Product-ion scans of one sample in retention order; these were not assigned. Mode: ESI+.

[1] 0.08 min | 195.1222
88.932 (13), 90.911 (1), 92.927 (2), 114.945 (7), 116.961 (100), 134.971 (6), 152.982 (2)

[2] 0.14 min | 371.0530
59.063 (21), 88.937 (6), 116.970 (51), 184.851 (9), 195.035 (60), 204.975 (10), 214.924 (13), 232.982 (17), 238.901 (10), 264.920 (18), 293.014 (8), 310.961 (4), 310.996 (24), 329.013 (24), 371.056 (100)

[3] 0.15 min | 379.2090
145.903 (5), 149.021 (16), 154.933 (10), 172.944 (14), 205.961 (5), 214.954 (100), 217.014 (7), 232.966 (28), 238.852 (4), 240.989 (5), 256.919 (4), 256.955 (5), 256.966 (22), 258.946 (7), 258.965 (20), 274.974 (10), 275.004 (11), 276.967 (6), 299.003 (8), 318.968 (8), 319.006 (7), 337.005 (10)

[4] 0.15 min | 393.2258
128.954 (3), 149.022 (100), 167.035 (4), 199.085 (21), 216.949 (13), 271.002 (14), 271.932 (5), 272.908 (15), 272.945 (76), 274.941 (40), 279.157 (15), 290.958 (5), 314.928 (5), 332.901 (21), 332.943 (32), 393.223 (48)

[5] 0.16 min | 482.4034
87.044 (2), 89.059 (12), 133.084 (24), 167.054 (2), 177.118 (7), 195.123 (2), 225.064 (3), 275.007 (10), 282.050 (3), 283.049 (3), 283.174 (77), 318.016 (3), 373.097 (9), 373.125 (1), 431.097 (4), 465.363 (4), 465.381 (7), 482.404 (100)

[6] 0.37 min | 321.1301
96.920 (1), 98.920 (1), 112.896 (24), 114.894 (11), 136.939 (1), 138.937 (7), 140.936 (6), 186.828 (2), 188.824 (2), 220.938 (4), 220.953 (1), 222.942 (2), 222.985 (1), 238.885 (2), 238.911 (2), 238.925 (1), 244.787 (3), 246.782 (10), 261.045 (1), 262.757 (1), 262.922 (1), 321.130 (100)

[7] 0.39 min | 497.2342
112.894 (1), 136.940 (34), 166.951 (1), 218.943 (22), 234.917 (18), 300.945 (11), 316.919 (36), 332.893 (8), 364.018 (1), 398.923 (12), 414.895 (3), 460.877 (1), 497.234 (100)

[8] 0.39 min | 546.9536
112.896 (59), 114.893 (6), 136.940 (28), 202.970 (11), 218.942 (14), 246.786 (4), 268.831 (40), 276.896 (8), 284.807 (13), 284.972 (21), 292.875 (100), 300.946 (27), 308.852 (8), 316.921 (5), 366.813 (11), 382.946 (9), 448.811 (57), 448.976 (11), 464.784 (14), 464.949 (19), 472.849 (6), 546.952 (18)

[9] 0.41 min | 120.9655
53.009 (12), 57.053 (2), 61.042 (48), 61.067 (40), 79.991 (46), 120.969 (100)

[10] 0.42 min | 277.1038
96.923 (5), 98.973 (3), 112.896 (88), 136.939 (7), 194.989 (1), 217.021 (1), 277.104 (100)

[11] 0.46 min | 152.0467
59.052 (10), 117.087 (10), 117.098 (5), 135.099 (35), 137.088 (11), 152.046 (100)

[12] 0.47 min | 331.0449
56.965 (4), 128.000 (3), 136.938 (5), 150.032 (4), 163.051 (4), 166.950 (10), 177.040 (2), 181.063 (7), 182.010 (5), 183.041 (3), 195.040 (2), 207.042 (8), 213.048 (3), 225.056 (19), 227.032 (4), 232.991 (5), 243.062 (6), 251.031 (9), 269.044 (14), 270.948 (45), 287.052 (32), 331.045 (100)

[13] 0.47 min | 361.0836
94.931 (11), 98.975 (3), 114.893 (9), 120.967 (7), 136.940 (19), 136.978 (23), 160.899 (3), 166.949 (6), 180.963 (17), 240.982 (9), 258.992 (8), 262.982 (7), 274.904 (8), 274.924 (4), 278.953 (45), 298.984 (4), 301.035 (6), 301.165 (4), 316.944 (6), 316.964 (8), 344.011 (14), 361.083 (100)

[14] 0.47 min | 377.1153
59.062 (3), 94.929 (4), 112.897 (4), 114.893 (7), 136.940 (22), 136.975 (6), 166.949 (3), 176.875 (4), 180.963 (2), 256.965 (18), 274.975 (8), 278.952 (22), 279.093 (5), 286.991 (5), 290.874 (4), 290.889 (3), 294.873 (4), 294.929 (55), 295.015 (7), 316.984 (3), 317.116 (2), 377.116 (100)

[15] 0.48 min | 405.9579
105.070 (5), 106.075 (3), 115.124 (2), 121.064 (5), 122.071 (3), 147.064 (3), 194.021 (3), 214.046 (5), 242.007 (2), 258.038 (4), 268.123 (5), 284.023 (10), 285.999 (3), 302.015 (2), 302.031 (14), 328.006 (4), 345.107 (3), 346.018 (100), 361.951 (3), 388.180 (27), 389.179 (6), 405.955 (81)

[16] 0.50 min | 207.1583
57.034 (1), 57.041 (2), 59.050 (9), 59.056 (2), 59.071 (3), 73.067 (100), 105.073 (9), 117.068 (5), 117.094 (10), 124.937 (3), 128.059 (3), 129.055 (2), 129.071 (2), 130.067 (2), 131.105 (20), 161.126 (7), 189.133 (6), 190.127 (8), 207.156 (79)

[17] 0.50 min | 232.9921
69.073 (2), 83.050 (1), 105.073 (5), 111.115 (4), 113.951 (1), 133.064 (12), 135.002 (3), 136.941 (1), 150.976 (6), 156.159 (2), 173.034 (4), 173.040 (2), 175.111 (2), 215.107 (3), 232.992 (100)

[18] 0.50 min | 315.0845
59.062 (24), 86.095 (6), 117.071 (2), 135.047 (7), 135.081 (3), 147.115 (5), 150.984 (2), 174.092 (3), 183.090 (3), 198.097 (5), 226.112 (12), 232.991 (32), 238.918 (3), 243.116 (4), 245.126 (4), 254.910 (8), 254.973 (45), 255.066 (3), 255.112 (7), 259.079 (3), 297.118 (4), 315.083 (100)

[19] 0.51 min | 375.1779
112.896 (9), 136.941 (7), 136.974 (3), 232.994 (7), 241.070 (3), 255.130 (4), 256.961 (4), 269.126 (4), 277.082 (27), 293.116 (6), 314.863 (3), 314.936 (5), 314.972 (3), 314.991 (9), 315.149 (4), 340.255 (3), 357.135 (5), 357.192 (4), 357.229 (3), 358.026 (11), 358.172 (3), 375.177 (100)

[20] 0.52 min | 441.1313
112.897 (1), 115.076 (2), 195.036 (1), 216.952 (4), 283.042 (7), 341.150 (5), 380.925 (3), 380.951 (6), 420.961 (6), 441.131 (100)

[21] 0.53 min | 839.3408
425.135 (56), 453.167 (100), 839.337 (13)

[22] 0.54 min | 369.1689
59.062 (4), 105.070 (23), 112.895 (3), 133.065 (13), 150.974 (9), 160.902 (5), 165.072 (9), 249.075 (20), 270.949 (28), 271.041 (24), 279.011 (50), 287.126 (3), 287.155 (3), 298.169 (3), 305.123 (3), 308.975 (10), 327.086 (7), 334.135 (17), 351.203 (3), 352.159 (14), 352.240 (3), 369.172 (100)

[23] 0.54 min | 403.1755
119.051 (89), 195.031 (23), 232.985 (19), 265.102 (10), 283.115 (100), 300.995 (7), 305.100 (22), 320.926 (15), 320.941 (56), 343.064 (99), 343.130 (23), 343.148 (23), 367.009 (16), 385.176 (16), 387.178 (16)

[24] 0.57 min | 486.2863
83.088 (8), 89.058 (2), 100.111 (36), 105.069 (13), 119.091 (14), 127.151 (2), 133.091 (5), 143.143 (8), 177.110 (13), 221.141 (19), 273.180 (7), 302.035 (26), 346.010 (20), 346.026 (6), 415.206 (4), 426.132 (35), 433.038 (9), 469.321 (5), 469.350 (30), 486.283 (100)

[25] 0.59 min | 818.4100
105.070 (1), 119.085 (11), 135.080 (3), 267.122 (2), 281.138 (6), 295.117 (1), 387.180 (23), 397.202 (1), 404.206 (13), 415.211 (100), 432.237 (47), 818.409 (19)

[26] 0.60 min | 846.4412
119.085 (13), 135.080 (6), 281.138 (12), 295.117 (3), 397.201 (3), 413.885 (2), 415.210 (100), 430.858 (1), 432.237 (42), 846.440 (14)

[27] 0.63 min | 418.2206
91.051 (3), 107.086 (3), 118.075 (4), 119.084 (66), 120.088 (57), 121.092 (16), 122.096 (5), 123.919 (2), 129.054 (3), 133.070 (3), 135.077 (7), 137.091 (2), 147.061 (2), 221.126 (2), 256.960 (2), 265.138 (2), 267.127 (2), 383.139 (4), 383.221 (4), 383.240 (4), 401.203 (8), 418.219 (100)

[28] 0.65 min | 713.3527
119.085 (1), 135.043 (17), 163.098 (1), 299.149 (100), 415.211 (2), 416.220 (1), 437.192 (4), 453.167 (10), 589.107 (1), 713.355 (21)

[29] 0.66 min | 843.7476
415.195 (13), 415.209 (34), 416.213 (47), 426.149 (9), 427.188 (4), 429.190 (44), 429.222 (4), 429.287 (20), 432.223 (13), 432.254 (17), 437.175 (13), 437.203 (13), 453.158 (34), 453.177 (100), 454.178 (13), 455.163 (52), 456.146 (40), 456.177 (29), 457.176 (81)

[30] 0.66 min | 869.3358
453.166 (44), 454.170 (65), 455.167 (100)

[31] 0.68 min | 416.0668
91.055 (4), 107.085 (2), 117.070 (2), 119.086 (100), 120.089 (36), 133.065 (2), 135.081 (8), 136.084 (3), 281.140 (2), 282.142 (1)

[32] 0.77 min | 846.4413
119.086 (11), 135.080 (4), 281.138 (9), 295.117 (2), 397.200 (2), 413.887 (1), 415.210 (100), 432.237 (27), 846.440 (9)

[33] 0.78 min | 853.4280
437.193 (69), 438.197 (100), 439.200 (66), 453.166 (1)

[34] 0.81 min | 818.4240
119.086 (5), 135.080 (1), 281.139 (2), 331.130 (12), 387.193 (100), 404.220 (24), 415.211 (45), 416.218 (1), 432.241 (12), 437.188 (1), 801.393 (2), 818.427 (19)

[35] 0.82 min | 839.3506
424.158 (1), 425.146 (51), 438.201 (1), 453.165 (100), 454.172 (1), 455.177 (3), 839.347 (23)

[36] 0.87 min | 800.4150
119.086 (10), 135.080 (3), 173.095 (1), 219.101 (1), 281.139 (7), 313.120 (13), 369.182 (56), 386.209 (26), 397.198 (2), 415.210 (100), 432.238 (24), 800.410 (19)

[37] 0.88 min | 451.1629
117.011 (2), 119.086 (3), 147.021 (4), 165.031 (5), 175.014 (7), 231.071 (3), 275.067 (4), 313.120 (4), 321.021 (3), 331.130 (29), 339.037 (5), 369.179 (2), 377.086 (13), 387.191 (13), 390.961 (2), 395.097 (34), 433.133 (3), 433.149 (2), 433.170 (7), 434.159 (3), 434.186 (10), 451.162 (100)

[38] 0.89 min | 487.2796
59.064 (20), 73.078 (1), 434.260 (6), 443.356 (6), 449.267 (2), 470.290 (2), 478.290 (3), 478.315 (21), 487.280 (100)

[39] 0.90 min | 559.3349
59.063 (9), 133.086 (1), 143.118 (1), 177.109 (1), 195.036 (1), 365.134 (14), 394.933 (1), 415.228 (2), 437.058 (1), 437.186 (1), 449.154 (1), 453.155 (1), 499.117 (1), 499.184 (2), 499.211 (3), 499.246 (1), 503.149 (2), 541.404 (1), 542.185 (1), 542.389 (2), 542.406 (2), 559.336 (100)

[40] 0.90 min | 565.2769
59.063 (9), 116.969 (1), 195.036 (9), 196.038 (1), 268.948 (1), 311.001 (2), 329.008 (4), 337.024 (1), 371.054 (27), 393.085 (3), 435.033 (1), 449.151 (6), 451.165 (2), 479.199 (1), 505.165 (1), 505.213 (1), 505.252 (1), 505.320 (2), 509.218 (16), 529.102 (1), 548.214 (1), 565.281 (100)

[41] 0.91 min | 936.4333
119.086 (9), 133.067 (1), 135.080 (3), 281.138 (10), 385.170 (2), 393.085 (5), 397.194 (1), 415.213 (100), 432.238 (27), 449.149 (65), 453.169 (2), 466.173 (1), 466.193 (1), 505.213 (10), 505.240 (1), 522.238 (28), 522.325 (3), 524.271 (2), 796.210 (1), 919.419 (5)

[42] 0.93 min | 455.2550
59.063 (46), 59.088 (1), 335.183 (1), 438.334 (1), 453.716 (1), 455.253 (100)

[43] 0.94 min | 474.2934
59.062 (63), 60.065 (7), 111.044 (9), 119.086 (100), 129.055 (7), 133.064 (13), 133.103 (7), 135.080 (18), 159.115 (6), 161.132 (31), 177.128 (8), 181.102 (5), 199.113 (5), 261.112 (42), 263.127 (66), 281.136 (5), 305.176 (9), 323.185 (6), 397.203 (16), 439.249 (80), 456.272 (5), 457.255 (55)

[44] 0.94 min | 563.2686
59.064 (20), 116.965 (2), 134.976 (2), 195.037 (14), 237.089 (1), 287.118 (2), 380.852 (1), 459.157 (1), 459.181 (3), 527.093 (1), 561.491 (3), 563.264 (100)

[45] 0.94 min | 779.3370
365.133 (70), 365.231 (1), 366.026 (2), 381.112 (12), 411.044 (1), 436.144 (1), 436.160 (1), 437.152 (12), 437.192 (100), 453.152 (2), 453.167 (5), 585.254 (3), 605.061 (2), 613.164 (3), 617.160 (2), 617.178 (5), 655.128 (3), 655.207 (3)

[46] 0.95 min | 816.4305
119.085 (14), 133.065 (11), 135.079 (2), 177.128 (2), 235.135 (3), 251.127 (46), 261.113 (4), 263.129 (7), 281.142 (5), 295.106 (2), 385.201 (40), 397.195 (5), 402.226 (28), 415.214 (100), 432.241 (35), 437.202 (4), 439.234 (2), 439.251 (14), 456.266 (5), 457.242 (6), 474.280 (23), 816.419 (16)

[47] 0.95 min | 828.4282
119.086 (18), 135.082 (2), 159.117 (1), 173.096 (1), 217.121 (2), 247.133 (4), 263.127 (20), 281.135 (4), 372.309 (7), 397.201 (91), 399.196 (2), 414.226 (100), 415.210 (57), 427.212 (3), 432.237 (26), 453.171 (3), 460.266 (1), 474.151 (1), 634.193 (2), 731.534 (1), 811.581 (1), 828.419 (30)

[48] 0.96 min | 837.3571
349.091 (1), 405.160 (4), 406.150 (1), 406.178 (1), 415.207 (4), 416.219 (6), 421.152 (1), 421.200 (3), 422.197 (4), 422.340 (2), 423.154 (83), 423.312 (1), 432.250 (2), 433.241 (1), 437.197 (6), 438.191 (2), 439.191 (2), 451.724 (2), 453.165 (100), 495.212 (41), 715.077 (1), 837.355 (24)

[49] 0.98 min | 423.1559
175.010 (1), 175.018 (1), 176.017 (1), 195.033 (2), 293.026 (1), 294.040 (2), 346.022 (10), 349.093 (6), 350.102 (14), 363.229 (1), 406.029 (1), 406.162 (14), 423.157 (100)

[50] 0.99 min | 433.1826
69.036 (2), 91.054 (2), 107.086 (4), 108.085 (1), 117.069 (1), 119.086 (49), 120.089 (25), 129.054 (3), 130.061 (1), 133.065 (10), 134.068 (7), 135.081 (20), 136.083 (11), 147.068 (1), 281.137 (11), 282.141 (18), 319.294 (1), 336.321 (1), 392.164 (3), 414.897 (2), 415.215 (5), 416.215 (100)

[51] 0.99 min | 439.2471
85.030 (3), 111.047 (7), 113.060 (3), 116.973 (6), 119.086 (100), 133.065 (19), 135.090 (6), 177.092 (6), 195.034 (4), 214.954 (17), 223.167 (3), 230.901 (3), 239.142 (9), 256.972 (17), 261.113 (57), 274.974 (3), 276.102 (4), 277.117 (6), 304.126 (6), 305.171 (10), 368.308 (3), 439.243 (63)

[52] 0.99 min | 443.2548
59.063 (71), 119.087 (9), 130.931 (2), 147.115 (1), 195.037 (7), 218.927 (3), 245.001 (1), 263.130 (1), 269.870 (2), 338.930 (4), 357.009 (2), 360.956 (2), 383.106 (4), 389.326 (3), 389.345 (1), 398.208 (5), 443.253 (100)

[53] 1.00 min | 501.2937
59.062 (18), 119.086 (6), 133.063 (1), 145.098 (1), 195.035 (2), 360.267 (5), 377.087 (1), 381.148 (1), 415.213 (5), 419.175 (1), 441.115 (1), 441.125 (4), 445.156 (2), 483.260 (1), 484.277 (3), 484.402 (2), 499.661 (2), 501.294 (100)

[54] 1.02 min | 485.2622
59.062 (21), 89.058 (5), 100.109 (5), 184.079 (7), 214.975 (4), 274.272 (12), 364.936 (7), 389.337 (8), 390.354 (8), 404.369 (12), 412.275 (21), 414.343 (27), 425.013 (11), 425.052 (21), 425.208 (5), 431.343 (8), 432.357 (43), 449.354 (11), 450.370 (11), 467.365 (8), 468.374 (31), 485.259 (100)

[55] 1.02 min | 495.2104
116.966 (1), 177.110 (1), 184.073 (12), 185.077 (4), 195.033 (1), 216.950 (2), 374.941 (5), 435.144 (1), 435.161 (4), 435.181 (2), 437.188 (3), 495.214 (100)

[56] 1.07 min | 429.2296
59.061 (77), 59.071 (38), 119.078 (9), 119.088 (54), 133.066 (29), 133.099 (100), 135.076 (29), 159.082 (31), 195.036 (91), 268.257 (41), 268.949 (41), 309.041 (58), 313.123 (29), 369.174 (48), 371.053 (72), 383.344 (65)

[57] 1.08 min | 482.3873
89.059 (10), 133.086 (13), 184.074 (42), 279.231 (27), 279.248 (11), 283.173 (39), 305.241 (10), 387.328 (22), 393.303 (10), 401.340 (20), 411.325 (29), 419.354 (14), 422.231 (10), 429.088 (11), 429.335 (84), 434.257 (18), 441.296 (10), 447.321 (14), 447.348 (100), 465.123 (9), 465.359 (92), 478.325 (23)

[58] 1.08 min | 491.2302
59.062 (20), 104.111 (6), 195.034 (9), 293.175 (6), 329.190 (6), 371.160 (9), 371.199 (10), 377.198 (4), 386.996 (3), 387.252 (10), 403.354 (6), 405.017 (3), 427.371 (3), 431.031 (4), 431.176 (11), 431.236 (19), 432.217 (23), 455.344 (4), 473.334 (5), 473.363 (6), 489.726 (4), 491.233 (100)

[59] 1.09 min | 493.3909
116.967 (11), 134.977 (5), 184.072 (8), 195.035 (100), 292.163 (4), 307.109 (6), 308.108 (5), 335.121 (6), 364.184 (15), 369.184 (6), 420.240 (6), 429.380 (6), 433.147 (4), 433.157 (8), 433.262 (4), 439.356 (4), 449.144 (6), 475.296 (15), 475.370 (15), 476.244 (5), 476.297 (28), 493.384 (24)

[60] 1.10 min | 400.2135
59.063 (3), 83.051 (7), 105.073 (4), 119.086 (14), 120.092 (3), 133.065 (89), 149.038 (3), 151.082 (3), 157.098 (5), 159.116 (26), 169.099 (9), 187.110 (46), 233.117 (100), 233.138 (7), 234.892 (3), 249.115 (8), 300.164 (6), 337.178 (19), 383.152 (3), 383.181 (20), 383.259 (3), 400.210 (47)

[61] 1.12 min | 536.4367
105.071 (14), 133.064 (13), 205.156 (6), 223.168 (10), 277.215 (11), 279.120 (11), 279.228 (7), 337.021 (14), 389.269 (7), 391.276 (7), 393.088 (42), 395.098 (5), 399.174 (15), 405.300 (9), 449.149 (60), 465.370 (15), 483.376 (14), 501.391 (77), 519.188 (9), 519.231 (100), 519.356 (6), 519.409 (22)

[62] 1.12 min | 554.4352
157.130 (6), 184.074 (8), 223.169 (5), 343.270 (7), 371.107 (13), 373.274 (6), 379.304 (7), 381.279 (10), 389.275 (15), 389.340 (11), 391.280 (16), 403.357 (7), 425.114 (18), 451.175 (5), 465.368 (17), 473.397 (12), 481.179 (41), 483.375 (14), 496.331 (10), 501.391 (61), 519.403 (100), 537.411 (68)

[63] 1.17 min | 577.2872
59.062 (10), 116.965 (2), 184.071 (2), 195.037 (6), 222.015 (2), 228.085 (2), 233.184 (2), 277.214 (2), 278.224 (2), 374.943 (1), 419.179 (12), 448.285 (5), 456.940 (4), 517.288 (3), 517.312 (2), 519.328 (3), 559.377 (3), 560.392 (6), 577.289 (100)

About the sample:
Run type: pooled QC
Method: positive ion mode
Data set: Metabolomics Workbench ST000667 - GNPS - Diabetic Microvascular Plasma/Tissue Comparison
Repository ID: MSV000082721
